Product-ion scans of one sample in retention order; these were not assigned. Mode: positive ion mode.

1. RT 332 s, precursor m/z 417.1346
15 to 50% at m/z 293.1598,303.1441,321.1812,339.1098,363.1687,381.1598,398.1569,400.1552.
over 50% at m/z 397.1405,399.1360.

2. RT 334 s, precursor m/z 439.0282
up to 15% at m/z 377.1375,437.2449.
15 to 50% at m/z 363.1507,381.1359,393.0573,395.1383,419.0988,420.1609,422.0878.
over 50% at m/z 421.1440.

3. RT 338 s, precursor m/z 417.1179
up to 15% at m/z 337.1597,355.1415,379.1429,400.1502.
15 to 50% at m/z 291.1067,330.0686,398.1232,399.1468.
over 50% at m/z 329.1206,397.1404.

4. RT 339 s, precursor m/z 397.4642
15 to 50% at m/z 273.1469,295.1877,319.0900,355.1324,361.1370,378.0971,380.0738.
over 50% at m/z 315.1283,337.1310,379.1259.

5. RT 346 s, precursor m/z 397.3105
up to 15% at m/z 271.0833,316.0805,361.1394,378.0937.
15 to 50% at m/z 301.1434,319.1350,337.1544,380.1235.
over 50% at m/z 315.1144,379.1357.

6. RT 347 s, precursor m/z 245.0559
up to 15% at m/z 161.0868,173.1540,183.0934,185.1103,187.0844,199.1558,225.0466.
over 50% at m/z 201.0969,209.0949,227.1106.

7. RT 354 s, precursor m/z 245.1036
up to 15% at m/z 174.0957,183.1124,187.0845.
15 to 50% at m/z 199.1161,209.0616,215.1364,225.0757.
over 50% at m/z 173.0628,201.0976,227.1594.

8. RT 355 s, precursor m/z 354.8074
up to 15% at m/z 258.0958,267.1090,319.1399,338.1049.
15 to 50% at m/z 165.1109,215.0096,285.0089,295.1465,335.1031.
over 50% at m/z 337.1230.

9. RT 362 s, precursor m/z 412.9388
15 to 50% at m/z 227.1380,349.1534,351.1594,370.1117,377.1581,394.1402,397.0746.
over 50% at m/z 369.1259,393.1400,395.1366.

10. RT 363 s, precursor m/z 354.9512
15 to 50% at m/z 216.9563,293.0750,295.0818,309.1703,320.9990,337.1268.
over 50% at m/z 165.0562,214.9913,285.0001,335.1002.

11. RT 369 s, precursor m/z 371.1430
up to 15% at m/z 217.1328,260.1193,265.1167,296.0429,311.1086,335.1575,351.1110.
15 to 50% at m/z 259.0881,354.1357.
over 50% at m/z 353.1307.

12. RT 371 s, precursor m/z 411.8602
up to 15% at m/z 242.1355,281.0858,349.1582,351.1668,353.1607,377.1378.
15 to 50% at m/z 394.1242,395.1075.
over 50% at m/z 369.1173,393.1239.

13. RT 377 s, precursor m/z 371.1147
up to 15% at m/z 307.1660,311.1428.
15 to 50% at m/z 259.0873,293.1232,309.1173,335.1317,351.1222,352.1517,354.1906.
over 50% at m/z 353.1118.

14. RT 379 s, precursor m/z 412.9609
up to 15% at m/z 337.1342,339.1774,353.1184,355.0998,367.1622,394.1678.
15 to 50% at m/z 369.1511,393.1695,396.1037.
over 50% at m/z 395.1350.

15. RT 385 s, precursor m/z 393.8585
up to 15% at m/z 237.0596,265.0656,294.0913.
15 to 50% at m/z 255.1049,335.1058,375.1181,377.1663,379.1324.
over 50% at m/z 293.0784,378.1357.

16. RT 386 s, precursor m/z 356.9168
up to 15% at m/z 201.1073,258.1000,297.1140.
15 to 50% at m/z 227.1445,243.0901,245.1297,319.1037,338.0589,339.1509.
over 50% at m/z 337.1160.

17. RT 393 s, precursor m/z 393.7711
15 to 50% at m/z 175.1390,241.1006,293.0466,333.1431,335.1036,347.1674,376.1308,378.1051.
over 50% at m/z 375.1456,377.0812.

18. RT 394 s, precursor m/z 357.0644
up to 15% at m/z 216.9230,227.0932,295.1205,309.1555,313.1007.
15 to 50% at m/z 243.0851,258.0959,319.1218,338.0921.
over 50% at m/z 337.0912.

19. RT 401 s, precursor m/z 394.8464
15 to 50% at m/z 293.1562,331.1629,333.2176,335.1732,337.1400,349.1458,359.1470,375.1955,378.1102.
over 50% at m/z 377.1720.

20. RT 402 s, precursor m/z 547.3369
up to 15% at m/z 293.0004,299.9641,362.0026,462.0238,500.1006.
15 to 50% at m/z 359.9968,421.0266,421.9957,460.0283.
over 50% at m/z 420.0247.

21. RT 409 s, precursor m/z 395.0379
15 to 50% at m/z 243.1587,293.1784,331.1938,333.1437,335.1608,359.1643,375.1462,378.1470.
over 50% at m/z 349.1523,377.1599.

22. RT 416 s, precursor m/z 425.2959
up to 15% at m/z 363.1986,365.2015,379.1117,380.1538,381.1293,389.1385,406.0848,409.1630.
15 to 50% at m/z 408.1109.
over 50% at m/z 407.1516.

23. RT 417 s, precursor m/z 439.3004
up to 15% at m/z 285.1319,295.0747,313.0954,339.1080,381.0830,422.1053,423.1096.
15 to 50% at m/z 358.1126,421.1788.
over 50% at m/z 357.1028.

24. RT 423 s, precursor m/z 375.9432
15 to 50% at m/z 315.1820,316.1720,317.1271,329.1654,331.1854,333.1485,347.1825,358.0979,359.1558.
over 50% at m/z 357.1394.

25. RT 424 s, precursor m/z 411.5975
up to 15% at m/z 295.1483,350.1637,376.1889.
15 to 50% at m/z 227.1456,347.1925,365.1659,375.1406,394.1434.
over 50% at m/z 349.1768,393.1369.

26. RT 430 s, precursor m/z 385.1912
up to 15% at m/z 215.2036,231.1565,321.2399,337.2269,339.2531,350.2636,365.2060.
15 to 50% at m/z 349.1977,368.2155.
over 50% at m/z 367.2526.

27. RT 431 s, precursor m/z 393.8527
15 to 50% at m/z 241.0972,243.1314,333.1750,335.1246,347.1776,349.1968,357.1453,376.1295,377.1395.
over 50% at m/z 375.1364.

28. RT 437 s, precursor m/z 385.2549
up to 15% at m/z 213.1512,231.1225,321.1982,338.2050,339.2315,340.1865,366.1373.
15 to 50% at m/z 349.2112,368.2611.
over 50% at m/z 367.2220.

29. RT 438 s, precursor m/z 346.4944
up to 15% at m/z 264.2513,282.3093,310.2778,311.2176,330.3236.
15 to 50% at m/z 329.2281.
over 50% at m/z 328.2595.

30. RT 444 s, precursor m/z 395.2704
15 to 50% at m/z 291.1561,331.1898,333.1898,335.1758,349.1733,359.1488,378.1475,379.1512.
over 50% at m/z 243.0952,377.1772.

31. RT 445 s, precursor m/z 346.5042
up to 15% at m/z 249.0531,281.2372,282.2443,299.1992,301.1444,305.1646,310.2680.
15 to 50% at m/z 327.2264,329.2419.
over 50% at m/z 328.2671.

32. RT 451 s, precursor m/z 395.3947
15 to 50% at m/z 291.1517,307.1633,331.1470,335.1462,359.1816,378.1560.
over 50% at m/z 243.0659,349.1929,377.1406,379.1274.

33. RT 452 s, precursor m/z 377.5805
15 to 50% at m/z 301.1388,315.1622,319.1187,332.1438,333.1846,351.2055,360.1728,361.1808.
over 50% at m/z 331.1624,359.1858.

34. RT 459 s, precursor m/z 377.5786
15 to 50% at m/z 225.1197,317.1700,332.2083,333.1382,335.1727,341.2053,349.1845,360.1184.
over 50% at m/z 331.1681,359.1471.

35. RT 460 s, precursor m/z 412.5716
15 to 50% at m/z 333.1780,337.1727,351.1683,353.1522,375.1827,377.1700,394.1900.
over 50% at m/z 355.1803,393.1546,395.1564.

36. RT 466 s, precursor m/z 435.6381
up to 15% at m/z 373.1985,377.1196,389.1867,393.1747,418.1336.
15 to 50% at m/z 392.1870,417.1342,419.2024.
over 50% at m/z 375.2027,391.1826.

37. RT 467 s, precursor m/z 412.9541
15 to 50% at m/z 241.1297,335.1874,351.1579,353.1716,355.2180,365.1452,377.2004,394.1454,395.1668.
over 50% at m/z 393.1555.

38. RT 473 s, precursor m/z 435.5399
up to 15% at m/z 373.1846,389.2528,416.1689.
15 to 50% at m/z 375.1818,390.2063,392.1556,418.1902,419.1638.
over 50% at m/z 391.1866,417.1662.

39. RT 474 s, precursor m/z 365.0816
15 to 50% at m/z 241.1359,317.1909,321.1157,347.1258.
over 50% at m/z 121.0881,157.0759,243.1694,277.1469,335.1898,345.1585.

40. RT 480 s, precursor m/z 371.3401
up to 15% at m/z 197.1494,242.1246,308.1519.
15 to 50% at m/z 317.1825,336.1246,354.1774.
over 50% at m/z 241.1693,307.1815,335.1530,353.1671.

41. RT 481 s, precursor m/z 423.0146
15 to 50% at m/z 148.0966,166.0627,295.0983,339.1687,369.1486,406.1776.
over 50% at m/z 351.0847,403.1494,404.2496,405.2101.

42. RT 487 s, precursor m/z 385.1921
up to 15% at m/z 201.1052,337.2111,339.2618,366.2231.
15 to 50% at m/z 215.1800,231.1257,321.2173,349.1978,368.2462.
over 50% at m/z 367.2103.

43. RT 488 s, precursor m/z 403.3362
up to 15% at m/z 215.1939,289.2545,321.1917,337.2729,339.1939,349.1811.
15 to 50% at m/z 368.2337,386.2499.
over 50% at m/z 367.2176,385.2214.

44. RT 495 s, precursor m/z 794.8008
15 to 50% at m/z 424.1334,666.1655,722.2068,733.1550,734.2394,761.2274.
over 50% at m/z 426.1247,721.1887,776.2025,777.2487.

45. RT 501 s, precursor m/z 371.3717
up to 15% at m/z 197.1498,223.1179,242.1683,317.1845,336.1193.
15 to 50% at m/z 307.1688,354.1916.
over 50% at m/z 241.1456,335.1754,353.1692.

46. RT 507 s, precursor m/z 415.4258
up to 15% at m/z 120.1507,127.0432,246.9692,258.9248,277.0503,279.0761.
15 to 50% at m/z 133.0856,295.0430,397.1447.
over 50% at m/z 119.1335.

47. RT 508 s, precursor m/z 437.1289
up to 15% at m/z 304.1806,392.2219,407.1079,417.2609,418.1918,419.2206,421.1471.
15 to 50% at m/z 281.1300,391.1573.
over 50% at m/z 303.1070.

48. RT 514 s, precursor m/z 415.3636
up to 15% at m/z 398.1806.
15 to 50% at m/z 133.0947,277.0522,295.0555,373.1315,378.1508,395.1638,396.1904,397.1526.
over 50% at m/z 119.1059.

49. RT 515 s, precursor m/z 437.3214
15 to 50% at m/z 303.1105,375.2368,391.1577,392.1371,394.1273,417.1794,418.1773,419.1740.
over 50% at m/z 420.3194,421.2244.

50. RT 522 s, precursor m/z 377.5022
up to 15% at m/z 332.1913,333.1635,335.1592.
15 to 50% at m/z 279.1855,317.1299,319.1736,341.1633,360.1300.
over 50% at m/z 331.1773,359.1609.

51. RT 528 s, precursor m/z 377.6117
up to 15% at m/z 279.1898.
15 to 50% at m/z 275.1436,293.1089,305.1843,319.1666,331.1885,333.1914,359.1792,360.2209.
over 50% at m/z 361.1912.

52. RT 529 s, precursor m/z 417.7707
up to 15% at m/z 361.1701,374.2142.
15 to 50% at m/z 197.1041,211.1152,267.1278,373.1807,375.2191.
over 50% at m/z 184.1082,268.1137,269.1448.

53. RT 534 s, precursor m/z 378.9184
up to 15% at m/z 276.1436,294.1240,319.2112,337.1803,343.1766.
15 to 50% at m/z 275.1419,293.1479,333.2041,362.1548.
over 50% at m/z 361.1777.

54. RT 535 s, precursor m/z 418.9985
up to 15% at m/z 197.0685,211.0820,267.0731,373.1718,374.1556.
15 to 50% at m/z 184.0614,268.0996,269.1197,376.2369.
over 50% at m/z 375.2121.

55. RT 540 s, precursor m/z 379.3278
up to 15% at m/z 294.1407,319.1665,338.1967.
15 to 50% at m/z 275.1340,293.1543,333.2294,337.1874,343.1649,362.1924.
over 50% at m/z 361.1852.

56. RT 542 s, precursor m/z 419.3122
up to 15% at m/z 269.1362,399.1421.
15 to 50% at m/z 184.0502,267.1161,268.1236,373.1964,376.2241,400.2731,401.2940.
over 50% at m/z 375.1884.

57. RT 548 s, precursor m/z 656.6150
up to 15% at m/z 313.1451,332.1911,341.1356,360.1826,639.1793.
15 to 50% at m/z 359.1714,378.1477,638.1572.
over 50% at m/z 331.2031,377.1835.

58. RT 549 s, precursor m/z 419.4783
up to 15% at m/z 185.0738,211.1150,270.1629,376.1667.
15 to 50% at m/z 197.0898,267.1218,375.2020.
over 50% at m/z 184.0749,268.0887,269.1027.

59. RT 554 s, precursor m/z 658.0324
up to 15% at m/z 245.2108,275.1453,280.0543,361.1869,377.2089,380.1619,415.0852,600.1696.
15 to 50% at m/z 379.2003.
over 50% at m/z 414.1322.

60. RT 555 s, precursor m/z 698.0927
up to 15% at m/z 268.0902,417.1826,420.2244,510.1113,640.1853.
15 to 50% at m/z 269.1542,453.1658,454.0983.
over 50% at m/z 419.1971,452.1381.

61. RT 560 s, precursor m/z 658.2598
up to 15% at m/z 380.1999,415.1312,641.1751.
15 to 50% at m/z 351.2318,361.1963,377.1670,622.2143,640.1900.
over 50% at m/z 379.1859,414.1101.

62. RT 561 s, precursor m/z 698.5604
up to 15% at m/z 417.1893,420.1858,680.3801.
15 to 50% at m/z 302.0533,442.1114,453.1473,454.1535.
over 50% at m/z 419.1688,441.1370,452.1448.

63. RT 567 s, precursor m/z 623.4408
up to 15% at m/z 478.2881,496.2359,552.1909.
15 to 50% at m/z 369.0841,424.2036,477.2030,495.2053.
over 50% at m/z 423.1772,551.1923,569.1098.

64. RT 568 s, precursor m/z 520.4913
up to 15% at m/z 185.1152,258.0672,387.9906,409.7718,454.2097,501.0701,504.3586.
15 to 50% at m/z 503.3455.
over 50% at m/z 184.0397,502.3013.

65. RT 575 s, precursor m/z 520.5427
up to 15% at m/z 185.0524,501.4404,504.2420.
15 to 50% at m/z 184.0668,503.2833.
over 50% at m/z 502.2939.

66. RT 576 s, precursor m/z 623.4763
15 to 50% at m/z 379.1950,423.1446,477.1838,551.1154,569.1937,576.2539.
over 50% at m/z 559.2670,604.2256,605.2295,606.2734.

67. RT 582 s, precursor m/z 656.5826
up to 15% at m/z 275.1570,341.1521.
15 to 50% at m/z 332.1641,349.1675,359.1857,378.1475,638.2554,639.1664.
over 50% at m/z 331.1806,377.1823.

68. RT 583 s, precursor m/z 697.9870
15 to 50% at m/z 401.1647,402.1657,417.1418,604.2288,606.1737,646.1679,647.2227,648.1891,678.1639.
over 50% at m/z 400.1913.

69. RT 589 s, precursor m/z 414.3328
up to 15% at m/z 208.1609,248.0424,262.1110,264.2239,336.1878,338.0685,367.1064,368.1300.
15 to 50% at m/z 396.0839.
over 50% at m/z 135.0945.

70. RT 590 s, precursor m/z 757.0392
up to 15% at m/z 449.0793,636.1570,678.1004,679.1419,682.1060,709.1199.
15 to 50% at m/z 681.0959,712.1032.
over 50% at m/z 680.1363,711.0720.

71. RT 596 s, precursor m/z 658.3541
up to 15% at m/z 245.1231,293.0836,333.1916,361.2343,415.1085.
15 to 50% at m/z 351.1928,380.1608,640.1040.
over 50% at m/z 379.2249,414.1138.

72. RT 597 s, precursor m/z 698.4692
15 to 50% at m/z 379.2109,679.2370.
over 50% at m/z 299.0585,402.1839,403.1563,423.1736,606.2170,650.2207,680.2441,681.1957.

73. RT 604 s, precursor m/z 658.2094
up to 15% at m/z 331.1675,333.1719,351.2666,361.1767,415.1048,600.1056.
15 to 50% at m/z 640.1432,641.3787.
over 50% at m/z 379.1547,414.1470.

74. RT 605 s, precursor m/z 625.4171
15 to 50% at m/z 380.1748,419.2123,579.1384,580.1533.
over 50% at m/z 243.1035,375.1571,578.1423,606.2622,607.2785,608.2855.

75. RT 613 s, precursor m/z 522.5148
up to 15% at m/z 397.1768,440.0442,459.2556,503.3343.
15 to 50% at m/z 439.1129,441.1014,482.1634,505.3025.
over 50% at m/z 184.0743,504.2999.

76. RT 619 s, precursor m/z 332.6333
up to 15% at m/z 241.2112,253.2029,261.1059,271.1608,272.1709,304.0873,313.1939,314.2551,315.1439.
over 50% at m/z 240.2454.

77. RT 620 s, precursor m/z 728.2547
15 to 50% at m/z 339.1551,354.2828,355.1942,371.2519,708.3469,709.3690,711.3491.
over 50% at m/z 370.2799,372.3044,710.3340.

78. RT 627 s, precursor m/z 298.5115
15 to 50% at m/z 180.0134,217.8142,239.0735,251.1156,261.2358,269.1779,271.2718,280.9908,281.3375.
over 50% at m/z 279.1934.

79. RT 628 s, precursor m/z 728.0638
up to 15% at m/z 280.2552,326.3045,372.2702,707.8587,709.3269.
15 to 50% at m/z 339.1564,371.3011,708.3635,710.3512.
over 50% at m/z 370.2751.

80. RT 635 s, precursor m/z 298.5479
up to 15% at m/z 158.8965,184.0791,241.0526,243.1262,255.0020,268.0560,280.0443,280.3442.
15 to 50% at m/z 183.1265.
over 50% at m/z 279.1240.

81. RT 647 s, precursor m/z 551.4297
15 to 50% at m/z 236.0648,287.0560,294.1036,394.1349,466.1447,532.2139,533.2396.
over 50% at m/z 425.1781,465.2419,534.4076.

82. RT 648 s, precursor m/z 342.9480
15 to 50% at m/z 203.1532,215.1162,219.0912,235.1211,247.1210,269.2405,287.1641,307.2444.
over 50% at m/z 323.2075,325.1948.

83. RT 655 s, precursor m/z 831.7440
15 to 50% at m/z 417.1502,420.1992,811.3573,812.1857,814.3775,826.5100.
over 50% at m/z 419.1910,435.1771,813.2437,825.5183.

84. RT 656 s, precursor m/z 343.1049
15 to 50% at m/z 215.1003,240.1739,244.9324,267.1733,269.0937,297.1024.
over 50% at m/z 307.2184,323.2252,324.2325,325.2145.

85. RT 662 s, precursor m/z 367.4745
15 to 50% at m/z 213.1773,215.1906,227.2468,267.2106,307.1816,322.2485,350.2108.
over 50% at m/z 268.1830,321.2703,349.2277.

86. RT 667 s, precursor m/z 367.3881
15 to 50% at m/z 213.1306,215.1371,227.1475,267.1611,268.2016,307.2240,320.2610,348.2391.
over 50% at m/z 321.2419,349.2253.

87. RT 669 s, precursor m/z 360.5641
up to 15% at m/z 201.0749,220.1906,275.1527,301.1644,315.1323,330.9993,342.2675.
15 to 50% at m/z 269.3146,341.1913.
over 50% at m/z 268.3187.

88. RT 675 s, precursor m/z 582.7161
up to 15% at m/z 415.1992,548.4239,560.5890,561.9504,566.2684.
15 to 50% at m/z 547.4622,565.2913.
over 50% at m/z 546.4413,563.4354,564.3627.

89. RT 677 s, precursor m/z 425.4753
up to 15% at m/z 239.1724,281.1006,301.1623,310.1476,361.1971,378.2332.
15 to 50% at m/z 365.1704,406.2671,408.3034.
over 50% at m/z 407.2935.

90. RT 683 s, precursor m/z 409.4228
up to 15% at m/z 195.1451,265.2064,295.1414.
15 to 50% at m/z 213.0782,268.1278,309.2115,321.1847,391.2962,392.3391.
over 50% at m/z 267.1295.

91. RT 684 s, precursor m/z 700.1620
up to 15% at m/z 339.1555.
15 to 50% at m/z 245.1427,344.3478,354.8019,355.1169,680.4174,681.3562,682.7084.
over 50% at m/z 682.5203,683.5624.

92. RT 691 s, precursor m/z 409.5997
15 to 50% at m/z 213.1133,268.1746,321.1706,334.0981,335.1134,378.1353,381.2657.
over 50% at m/z 267.1525,391.2582,392.2938.

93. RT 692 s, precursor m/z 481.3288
up to 15% at m/z 240.2588,440.1624,461.3126,463.3212,464.2432,464.6879.
15 to 50% at m/z 356.1858,465.2133.
over 50% at m/z 283.1507,355.2150.

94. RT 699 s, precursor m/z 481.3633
up to 15% at m/z 240.2629,356.2053,371.1852.
15 to 50% at m/z 372.1498,462.2596,463.2597,464.2833,465.2404.
over 50% at m/z 283.1589,355.1839.

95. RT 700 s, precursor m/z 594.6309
up to 15% at m/z 530.6216,549.4895,566.4918,567.4268,575.4596,577.0541,578.4354.
15 to 50% at m/z 548.4911,577.4423.
over 50% at m/z 576.4227.

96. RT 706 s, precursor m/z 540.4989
15 to 50% at m/z 179.0500,243.2006,246.1255,248.0382,259.1624,262.2413,264.0790,282.0876,522.2747.
over 50% at m/z 261.2147.

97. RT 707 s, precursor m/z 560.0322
up to 15% at m/z 332.0880,391.2962,393.1775,409.2847,427.2319,514.0708,543.3214.
15 to 50% at m/z 541.2618,542.2344.
over 50% at m/z 540.2327.

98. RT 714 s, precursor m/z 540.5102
15 to 50% at m/z 161.0914,282.0879,327.1724,511.2468,523.3083.
over 50% at m/z 243.2221,261.1939,264.0611,521.2384,522.2404.

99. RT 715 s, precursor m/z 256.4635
15 to 50% at m/z 130.1085,144.1308,158.1971,167.8348,185.1118,186.1291,219.1979,233.8135,237.1308.
over 50% at m/z 102.1406.

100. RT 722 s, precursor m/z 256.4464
up to 15% at m/z 161.0970,171.1296,215.2116,238.1209.
15 to 50% at m/z 173.0927,185.0874,187.1254,219.2187,233.8287.
over 50% at m/z 237.1549.

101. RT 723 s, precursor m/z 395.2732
15 to 50% at m/z 251.1727,253.1930,269.2188,293.2052,307.1938,312.1570,325.1843,378.2776.
over 50% at m/z 311.2230,377.2754.

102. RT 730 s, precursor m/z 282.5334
up to 15% at m/z 151.1666,163.1589,177.1530,191.1341.
15 to 50% at m/z 135.1337,149.1646,248.2184,266.2426.
over 50% at m/z 247.2212,265.2185.

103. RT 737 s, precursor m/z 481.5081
up to 15% at m/z 283.1411,357.2387,407.2578,409.1054,453.3632,463.1762,464.2492,465.3305.
15 to 50% at m/z 356.1730.
over 50% at m/z 355.1889.

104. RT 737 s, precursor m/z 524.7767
up to 15% at m/z 331.2213,358.2107,361.2225,479.2451.
15 to 50% at m/z 314.2837,359.6919,360.2047,360.7028.
over 50% at m/z 313.2545,359.1992.

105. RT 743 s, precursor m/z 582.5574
15 to 50% at m/z 199.0144,214.0217,227.0159,228.0429,271.0709,522.2297,564.3169,564.5358.
over 50% at m/z 302.0939,567.2742.

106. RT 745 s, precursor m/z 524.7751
15 to 50% at m/z 221.0748,279.1685,359.1842,441.0937,477.1125,479.3021,506.3654,507.2439.
over 50% at m/z 327.1507,505.2071.

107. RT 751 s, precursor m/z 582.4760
15 to 50% at m/z 228.0089,271.1094,566.4526.
over 50% at m/z 214.0061,302.1072,532.1879,533.2002,562.1955,563.2375,564.3356.

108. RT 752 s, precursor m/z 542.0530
15 to 50% at m/z 161.0667,173.0843,178.0715,243.1806,246.1377,262.2319,263.1979,524.2317.
over 50% at m/z 248.0441,261.1977.

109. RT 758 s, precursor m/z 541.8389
15 to 50% at m/z 179.0953,243.2477,481.2957,524.2375.
over 50% at m/z 161.0617,248.0307,261.2003,263.1815,327.1642,523.3235.

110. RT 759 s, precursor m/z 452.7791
up to 15% at m/z 184.1973,244.2390,310.3660,404.2586,432.9909,433.4304,435.2399,436.3043.
15 to 50% at m/z 313.3896.
over 50% at m/z 312.3578.

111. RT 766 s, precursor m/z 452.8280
up to 15% at m/z 172.1792,239.1004,310.3716,413.1806,433.3704,434.8776,435.2644,436.2851.
15 to 50% at m/z 313.3208.
over 50% at m/z 312.3376.

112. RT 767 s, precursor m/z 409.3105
15 to 50% at m/z 265.1249,267.1690,283.1547,284.1935,285.1392,307.1551,321.1728,365.2846,392.2560.
over 50% at m/z 391.2661.

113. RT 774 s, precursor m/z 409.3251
15 to 50% at m/z 249.1414,267.1962,281.0989,282.1165,285.1696,390.2530,392.1918.
over 50% at m/z 283.1711,284.1801,391.2282.

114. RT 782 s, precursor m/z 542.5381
15 to 50% at m/z 161.0552,178.0585,179.0873,202.1258,245.2742,248.9955,264.1622,524.2631.
over 50% at m/z 248.0721,263.2146.

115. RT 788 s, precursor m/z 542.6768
up to 15% at m/z 208.0578,230.0449,482.2240.
15 to 50% at m/z 178.0740,245.2325,246.1794,264.2009.
over 50% at m/z 161.0728,248.0435,263.2198.

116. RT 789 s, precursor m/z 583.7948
up to 15% at m/z 271.0432,284.0806,566.3298.
15 to 50% at m/z 491.2245,535.1912,565.2241.
over 50% at m/z 490.2424,533.2208,534.2277,564.1940.

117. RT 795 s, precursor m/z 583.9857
15 to 50% at m/z 302.0574,371.1355,491.2137,533.2300,566.5833,567.3019.
over 50% at m/z 490.2505,564.2675,565.1617,566.3275.

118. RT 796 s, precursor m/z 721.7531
up to 15% at m/z 582.1912,701.3762,702.2718,703.3848,704.1163,704.3669,705.3125.
15 to 50% at m/z 398.2192,719.4970.
over 50% at m/z 397.2653.

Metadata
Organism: Fungi
Acquired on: amaZon X
Preparation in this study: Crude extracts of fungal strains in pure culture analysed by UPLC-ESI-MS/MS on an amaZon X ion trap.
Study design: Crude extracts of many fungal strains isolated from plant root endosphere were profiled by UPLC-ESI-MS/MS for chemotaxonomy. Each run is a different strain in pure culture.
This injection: method: UPLC-ESI-MS/MS, amaZon X; setting: root endosphere isolate; material: crude extract of pure fungal culture
Project: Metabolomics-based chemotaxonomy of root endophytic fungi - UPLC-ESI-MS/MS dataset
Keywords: Endophytes, Fungi
